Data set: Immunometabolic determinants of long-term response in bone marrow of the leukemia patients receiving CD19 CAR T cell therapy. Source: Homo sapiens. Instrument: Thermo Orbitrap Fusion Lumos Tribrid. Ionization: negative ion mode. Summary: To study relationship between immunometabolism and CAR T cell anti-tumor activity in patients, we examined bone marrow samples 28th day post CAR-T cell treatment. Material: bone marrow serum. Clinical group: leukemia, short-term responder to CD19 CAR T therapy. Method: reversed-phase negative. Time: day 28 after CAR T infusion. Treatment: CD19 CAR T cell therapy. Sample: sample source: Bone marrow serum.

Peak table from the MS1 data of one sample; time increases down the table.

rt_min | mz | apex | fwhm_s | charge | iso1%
13.08 | 267.006 | 1.8e5 | 7 | - | -
13.09 | 790.187 | 6.7e5 | 10 | - | -
13.09 | 772.215 | 5.4e5 | 8 | - | -
13.09 | 279.895 | 4.7e5 | 4 | - | -
13.09 | 390.873 | 3.8e5 | 10 | - | -
13.09 | 391.872 | 3.6e5 | 6 | - | -
13.09 | 453.843 | 2.7e5 | 4 | - | -
13.09 | 731.164 | 2.7e5 | 7 | - | -
13.09 | 732.163 | 2.6e5 | 7 | - | -
13.09 | 452.845 | 2.6e5 | 4 | - | -
13.09 | 922.142 | 2.4e5 | 5 | - | -
13.09 | 217.924 | 2.2e5 | 11 | - | -
13.09 | 621.305 | 2.1e5 | 11 | - | -
13.09 | 246.982 | 1.9e5 | 9 | - | -
13.09 | 688.733 | 1.8e5 | 2 | - | -
13.09 | 380.999 | 1.8e5 | 13 | - | -
13.09 | 202.994 | 1.7e5 | 13 | - | -
13.10 | 146.961 | 6.5e5 | 11 | - | -
13.10 | 304.914 | 5.3e5 | 6 | - | -
13.10 | 382.809 | 4.9e5 | 7 | - | -
13.10 | 178.294 | 3.0e5 | 7 | - | -
13.10 | 384.806 | 2.2e5 | 6 | - | -
13.10 | 921.143 | 2.1e5 | 6 | - | -
13.10 | 146.987 | 1.9e5 | 9 | - | -
13.10 | 381.811 | 1.9e5 | 8 | - | -
13.10 | 206.988 | 1.9e5 | 9 | - | -
13.10 | 795.183 | 1.9e5 | 6 | - | -
13.10 | 228.990 | 1.8e5 | 13 | - | -
13.10 | 563.016 | 1.7e5 | 15 | - | -
13.11 | 773.213 | 5.4e5 | 8 | 1 | 59
13.11 | 337.861 | 2.9e5 | 14 | - | -
13.11 | 497.025 | 1.9e5 | 10 | - | -
13.11 | 629.025 | 1.8e5 | 16 | - | -
13.11 | 388.842 | 1.7e5 | 24 | - | -
13.11 | 521.183 | 1.7e5 | 4 | - | -
13.12 | 351.867 | 3.2e5 | 12 | - | -
13.12 | 383.014 | 2.9e5 | 16 | - | -
13.12 | 447.009 | 2.2e5 | 9 | - | -
13.12 | 321.017 | 1.9e5 | 14 | - | -
13.12 | 365.005 | 1.9e5 | 13 | - | -
13.12 | 287.114 | 1.9e5 | 16 | - | -
13.12 | 383.808 | 1.7e5 | 6 | - | -
13.12 | 229.916 | 1.7e5 | 13 | - | -
13.12 | 238.995 | 1.7e5 | 6 | - | -
13.13 | 583.233 | 6.5e5 | 11 | 1 | 33
13.13 | 642.257 | 6.2e5 | 11 | - | -
13.13 | 859.173 | 3.1e5 | 11 | - | -
13.13 | 767.543 | 2.9e5 | 10 | - | -
13.13 | 333.018 | 1.9e5 | 15 | - | -
13.13 | 841.201 | 1.8e5 | 9 | - | -
13.13 | 377.005 | 1.8e5 | 15 | - | -
13.14 | 145.942 | 2.9e5 | 26 | - | -
13.14 | 427.003 | 1.8e5 | 6 | - | -
13.15 | 644.257 | 6.8e5 | 10 | 1 | 28
13.15 | 1297.892 | 4.3e5 | 9 | 1 | 85
13.15 | 343.995 | 3.3e5 | 14 | - | -
13.15 | 762.508 | 3.3e5 | 15 | - | -
13.15 | 744.552 | 3.3e5 | 13 | - | -
13.15 | 582.235 | 2.5e5 | 12 | - | -
13.15 | 770.570 | 2.5e5 | 11 | 1 | 53
13.15 | 1184.594 | 2.3e5 | 6 | 1 | 76
13.15 | 273.134 | 2.2e5 | 15 | - | -
13.15 | 509.006 | 2.0e5 | 11 | - | -
13.15 | 273.017 | 2.0e5 | 21 | - | -
13.15 | 301.011 | 1.9e5 | 19 | - | -
13.15 | 540.407 | 1.8e5 | 9 | - | -
13.15 | 570.368 | 1.8e5 | 13 | - | -
13.15 | 393.018 | 1.7e5 | 15 | - | -
13.16 | 742.540 | 1.3e6 | 13 | - | -
13.16 | 670.290 | 1.2e6 | 10 | 1 | 32
13.16 | 711.243 | 8.6e5 | 10 | 1 | 48
13.16 | 710.244 | 7.0e5 | 9 | - | -
13.16 | 856.607 | 6.1e5 | 14 | 1 | 59
13.16 | 766.540 | 5.6e5 | 13 | - | -
13.16 | 860.171 | 4.2e5 | 10 | 1 | 46
13.16 | 616.363 | 3.6e5 | 10 | - | -
13.16 | 1138.588 | 3.5e5 | 6 | 1 | 83
13.16 | 878.591 | 3.4e5 | 13 | 1 | 50
13.16 | 824.546 | 3.4e5 | 12 | - | -
13.16 | 584.357 | 2.8e5 | 12 | - | -
13.16 | 256.236 | 2.4e5 | 10 | - | -
13.16 | 757.245 | 2.3e5 | 9 | - | -
13.16 | 1063.691 | 2.2e5 | 14 | - | -
13.16 | 876.575 | 2.2e5 | 18 | - | -
13.16 | 774.530 | 2.0e5 | 13 | - | -
13.16 | 756.247 | 2.0e5 | 9 | - | -
13.16 | 1165.621 | 1.9e5 | 5 | - | -
13.16 | 305.023 | 1.9e5 | 13 | - | -
13.16 | 1321.892 | 1.9e5 | 8 | - | -
13.16 | 419.033 | 1.8e5 | 8 | - | -
13.16 | 329.161 | 1.8e5 | 8 | - | -
13.16 | 363.876 | 1.7e5 | 17 | - | -
13.17 | 612.262 | 8.0e5 | 10 | 1 | 41
13.17 | 173.046 | 5.7e5 | 15 | - | -
13.17 | 324.871 | 2.9e5 | 12 | - | -
13.17 | 241.010 | 2.8e5 | 18 | - | -
13.17 | 463.023 | 2.0e5 | 14 | - | -
13.17 | 840.201 | 1.8e5 | 8 | - | -
13.17 | 329.902 | 1.8e5 | 11 | - | -
13.18 | 800.545 | 6.8e5 | 15 | - | -
